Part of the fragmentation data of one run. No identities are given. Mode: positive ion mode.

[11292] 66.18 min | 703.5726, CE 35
339.1592	70
509.5791	34
523.4345	52
563.7325	25
627.6343	129
668.3883	84
685.5319	999
686.5247	330

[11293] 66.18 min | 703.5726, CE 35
243.1328	31
413.0452	33
415.0761	53
424.0077	78
455.1921	47
457.3538	28
489.1755	65
520.4106	70
559.0363	99
576.9161	114
577.5625	99
601.2348	66
627.4947	64
644.7021	60
663.7119	172
669.3511	174
686.5311	999
687.5528	601

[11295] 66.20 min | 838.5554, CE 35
621.5046	37
636.4257	46
649.0926	69
653.5718	999
753.2918	110
765.7336	33
767.7770	32
779.6335	38
791.3632	34
794.0914	33
800.3703	33
802.4924	73
808.9893	94

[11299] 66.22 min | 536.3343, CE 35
373.3052	29
450.5535	30
500.5988	72
518.4130	999
519.2939	60
527.8637	45

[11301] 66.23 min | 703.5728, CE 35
210.9521	141
319.2393	105
364.0807	131
429.1630	118
431.3065	88
433.0349	98
469.3535	115
480.5560	96
526.9359	146
579.4940	161
581.9909	110
587.2042	268
669.8950	112
677.1772	276
681.4215	305
685.4812	102
686.5367	750
687.4562	999

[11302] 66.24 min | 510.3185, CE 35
184.0891	119
387.4262	24
392.4255	23
448.4807	27
474.3101	23
492.2885	999
493.1631	35

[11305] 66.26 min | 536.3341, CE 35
500.3088	48
518.3511	999

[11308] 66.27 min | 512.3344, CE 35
184.0519	266
417.4424	25
428.6588	32
494.3876	999
495.1223	47

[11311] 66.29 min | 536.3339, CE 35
500.3556	32
518.3808	999

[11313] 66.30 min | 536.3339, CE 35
458.4479	22
501.5366	31
518.4695	242
519.4243	999
526.0500	28
527.6781	22

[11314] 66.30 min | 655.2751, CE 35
523.4449	56
524.3303	30
565.3815	39
577.4760	40
581.4503	28
582.3814	109
583.4579	82
595.3724	189
596.4074	999
597.4799	352
637.4151	315
638.4222	130

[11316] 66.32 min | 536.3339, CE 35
450.2739	26
500.4296	33
501.4337	60
518.5620	209
519.4067	999

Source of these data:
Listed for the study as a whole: food metagenome, blank sample
Instrument: LTQ-FT (Thermo Fisher Scientific)
Run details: organism: food metagenome; food: Bread
Title: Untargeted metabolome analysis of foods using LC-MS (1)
